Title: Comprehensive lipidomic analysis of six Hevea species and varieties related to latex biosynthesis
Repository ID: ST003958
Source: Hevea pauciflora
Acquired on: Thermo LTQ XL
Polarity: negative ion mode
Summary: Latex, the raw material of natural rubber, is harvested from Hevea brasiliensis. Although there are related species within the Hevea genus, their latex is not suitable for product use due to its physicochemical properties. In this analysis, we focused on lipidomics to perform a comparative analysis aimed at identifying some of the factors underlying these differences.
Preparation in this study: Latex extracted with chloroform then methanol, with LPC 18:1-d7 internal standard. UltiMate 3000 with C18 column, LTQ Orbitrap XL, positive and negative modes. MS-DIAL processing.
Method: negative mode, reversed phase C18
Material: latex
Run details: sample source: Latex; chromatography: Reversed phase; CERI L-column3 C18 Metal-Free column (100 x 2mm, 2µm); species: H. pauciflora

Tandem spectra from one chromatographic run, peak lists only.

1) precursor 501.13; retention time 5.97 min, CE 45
#mz  Height
111.22  451
119.99  468
126.75  458
128.49  440
141.67  493
142.64  505
175.35  434
199.80  476
200.50  523
202.57  589
294.36  538
454.28  454
493.26  459
501.13  999

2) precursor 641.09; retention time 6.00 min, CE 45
#mz  Height
105.38  745
106.06  894
108.87  767
112.59  762
114.00  855
132.86  769
132.92  924
144.36  834
159.77  966
195.32  932
205.49  843
209.69  804
262.47  799
278.73  817
282.92  871
300.21  881
338.29  917
365.85  988
394.00  999
490.47  826
495.00  803

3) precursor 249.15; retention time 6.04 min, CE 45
#mz  Height
101.11  999
114.12  641
121.71  717
133.87  985
143.31  757
149.71  723
188.51  808
203.46  756
203.71  675

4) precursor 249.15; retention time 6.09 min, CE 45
#mz  Height
101.38  815
103.01  881
118.13  740
119.71  941
123.50  851
125.56  818
136.45  839
149.17  826
153.00  772
154.11  838
166.19  850
172.00  840
191.37  806
242.31  999
242.44  834

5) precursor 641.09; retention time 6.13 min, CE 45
#mz  Height
101.71  971
105.15  778
126.51  999
133.32  805
176.68  804
195.58  857
198.34  779
240.39  791
295.56  891
384.88  798
413.55  804
544.35  896
550.07  789

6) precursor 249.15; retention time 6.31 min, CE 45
#mz  Height
110.86  798
125.51  824
129.14  788
133.46  812
133.88  842
147.05  911
179.47  999
215.54  984
229.81  800
233.55  881
249.16  899

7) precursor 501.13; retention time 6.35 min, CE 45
#mz  Height
110.62  236
133.95  295
155.97  261
223.29  308
298.14  255
436.71  268
501.13  999

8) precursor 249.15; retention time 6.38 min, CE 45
#mz  Height
118.84  519
119.98  482
124.13  545
130.39  557
152.73  526
165.32  524
209.95  605
249.15  999

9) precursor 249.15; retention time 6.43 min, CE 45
#mz  Height
101.32  987
113.35  954
114.43  799
128.14  926
142.56  999
146.11  803
185.43  876

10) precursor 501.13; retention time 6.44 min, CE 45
#mz  Height
101.35  326
126.68  319
135.26  372
161.21  358
186.85  325
200.26  357
203.78  336
233.87  356
468.74  394
501.13  999

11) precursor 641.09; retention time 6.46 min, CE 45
#mz  Height
109.88  783
112.09  722
117.55  799
125.72  824
129.83  869
151.63  792
195.51  849
290.28  818
311.54  814
313.67  951
350.06  876
366.35  813
511.91  906
559.74  999
625.09  914

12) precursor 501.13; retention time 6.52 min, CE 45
#mz  Height
107.47  336
137.37  292
140.39  328
159.52  342
164.69  408
180.77  380
277.48  296
281.21  359
316.17  319
391.73  315
395.48  298
451.15  318
465.43  302
501.13  999

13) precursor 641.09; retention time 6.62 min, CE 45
#mz  Height
100.27  664
104.34  791
109.54  705
119.33  694
124.83  739
133.10  686
140.46  699
149.59  783
154.11  732
158.95  798
199.28  679
265.57  705
270.48  806
296.03  711
343.61  758
349.66  723
373.31  745
397.96  916
562.55  999

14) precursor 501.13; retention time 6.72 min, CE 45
#mz  Height
103.69  208
105.68  204
126.11  249
149.32  205
165.78  240
183.76  212
217.74  202
242.19  214
244.12  226
250.55  247
282.10  254
288.19  208
295.04  231
339.08  211
355.54  248
445.45  212
468.10  196
501.13  999

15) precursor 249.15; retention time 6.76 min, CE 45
#mz  Height
113.42  953
142.75  873
182.09  999
199.27  870

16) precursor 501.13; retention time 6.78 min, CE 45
#mz  Height
119.58  305
137.89  304
146.15  340
146.88  280
157.77  310
170.88  311
189.24  351
246.21  270
250.21  285
277.26  319
285.88  300
438.77  325
469.25  305
501.13  999

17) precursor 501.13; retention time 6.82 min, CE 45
#mz  Height
115.56  159
124.77  156
128.96  214
140.55  151
154.51  181
194.72  164
216.61  164
221.63  164
236.11  172
256.73  182
340.65  157
343.58  145
378.87  162
420.91  180
466.00  158
501.13  999

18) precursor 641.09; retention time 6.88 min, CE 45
#mz  Height
101.04  587
110.68  680
116.44  646
118.06  608
136.12  659
166.96  791
220.12  857
252.38  710
262.74  658
267.83  877
310.30  666
327.71  649
346.97  684
375.25  664
423.18  741
461.31  701
467.37  999
573.21  718

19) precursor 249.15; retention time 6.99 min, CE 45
#mz  Height
108.16  999
117.59  845
120.33  859
122.42  798
130.40  960
133.41  803
165.04  822
170.14  796
210.98  805
246.73  924

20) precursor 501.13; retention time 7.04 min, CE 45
#mz  Height
107.97  146
107.98  147
124.61  129
125.51  144
129.49  201
145.70  149
168.05  137
190.16  138
223.35  146
319.76  147
324.31  135
324.34  146
374.47  171
501.13  999

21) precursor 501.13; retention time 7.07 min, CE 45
#mz  Height
133.67  231
134.21  248
162.70  207
185.91  210
195.46  242
205.34  254
224.28  232
263.35  250
312.53  216
369.28  261
501.13  999

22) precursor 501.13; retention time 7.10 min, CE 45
#mz  Height
105.38  172
110.87  180
120.75  212
130.50  189
132.15  208
133.58  199
146.41  278
173.44  236
238.10  171
274.98  190
470.51  183
501.13  999

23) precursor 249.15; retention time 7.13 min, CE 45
#mz  Height
110.65  306
130.02  278
164.14  314
231.07  371
233.82  410
249.15  999

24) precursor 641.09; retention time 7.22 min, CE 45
#mz  Height
102.88  669
105.32  917
128.51  784
139.75  823
146.63  830
157.71  858
157.76  969
158.25  914
167.34  766
185.76  926
244.96  800
271.51  999
515.12  807

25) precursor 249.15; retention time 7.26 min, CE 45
#mz  Height
101.00  999
102.50  735
102.69  720
107.73  748
179.15  819
187.82  830

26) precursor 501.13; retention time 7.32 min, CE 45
#mz  Height
101.27  169
106.89  138
120.92  132
122.85  141
124.44  165
128.67  179
156.35  147
175.29  151
200.26  156
201.89  163
211.77  159
311.03  168
353.54  160
501.13  999

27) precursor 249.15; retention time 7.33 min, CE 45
#mz  Height
105.21  777
110.59  782
112.68  833
119.40  868
120.74  831
128.22  999
132.28  801
193.38  954
228.31  770
243.43  761
249.15  972

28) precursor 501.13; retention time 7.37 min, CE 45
#mz  Height
115.60  228
125.88  273
182.96  210
196.30  201
381.18  219
382.37  220
428.82  220
501.14  999

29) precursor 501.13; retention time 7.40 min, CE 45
#mz  Height
106.87  117
115.23  134
125.45  185
134.62  138
144.09  114
144.96  136
151.83  173
168.12  144
176.25  140
196.63  161
223.56  180
224.97  149
252.68  147
258.00  129
265.47  161
284.71  128
332.84  140
352.33  148
388.24  166
390.70  139
404.81  138
413.59  150
473.17  157
487.77  134
501.13  999

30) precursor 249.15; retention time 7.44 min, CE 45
#mz  Height
102.44  505
103.25  513
125.33  566
134.02  582
147.62  569
155.14  488
187.54  459
229.54  570
240.29  532
249.15  999

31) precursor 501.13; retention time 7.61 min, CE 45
#mz  Height
106.91  337
131.68  276
132.51  347
136.11  316
140.40  277
161.14  291
185.91  262
193.95  360
212.73  276
213.13  326
245.60  297
254.88  286
255.98  295
284.94  270
376.33  253
376.52  397
501.13  999

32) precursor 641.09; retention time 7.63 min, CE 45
#mz  Height
100.15  658
106.22  676
116.63  718
122.12  687
126.87  736
128.10  706
140.12  747
160.27  707
162.18  966
186.46  686
205.12  781
224.94  797
244.67  728
273.97  656
301.68  681
540.88  644
543.06  999

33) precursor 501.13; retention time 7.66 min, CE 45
#mz  Height
100.25  176
116.08  184
213.11  136
213.69  140
227.35  131
284.45  142
328.59  146
345.59  181
368.97  185
501.13  999

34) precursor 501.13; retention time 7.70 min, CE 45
#mz  Height
100.35  161
101.01  187
106.79  171
110.48  176
111.64  164
112.33  187
120.25  166
178.70  198
179.55  141
181.14  171
183.11  194
188.01  219
191.36  163
246.96  208
248.52  174
280.47  160
318.86  193
321.04  168
402.47  176
501.13  999

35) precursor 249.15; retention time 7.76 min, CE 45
#mz  Height
104.27  699
108.88  709
124.56  691
125.55  719
136.38  652
143.33  775
171.68  999
192.54  784
203.02  753

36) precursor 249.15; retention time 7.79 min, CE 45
#mz  Height
107.02  670
127.86  852
178.00  994
178.89  780
180.44  999
186.34  834
240.94  751

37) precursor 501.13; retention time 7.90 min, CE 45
#mz  Height
102.13  141
103.26  139
112.51  143
115.60  151
122.90  127
212.56  138
226.16  136
309.01  128
343.72  174
411.25  176
501.13  999

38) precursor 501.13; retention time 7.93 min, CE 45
#mz  Height
124.45  138
127.25  143
151.82  169
181.51  144
210.25  198
240.00  164
240.24  181
249.49  147
251.30  187
267.71  173
297.55  149
432.20  186
501.13  999

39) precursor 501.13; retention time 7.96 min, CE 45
#mz  Height
135.89  205
144.26  169
152.24  168
156.89  175
219.50  166
296.39  148
334.70  163
339.52  179
453.83  185
501.13  999

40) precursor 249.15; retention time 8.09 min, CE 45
#mz  Height
100.26  563
113.14  571
116.34  622
131.48  529
133.28  786
158.12  534
160.87  667
176.64  542
219.92  628
230.68  601
233.75  541
247.29  576
249.15  999
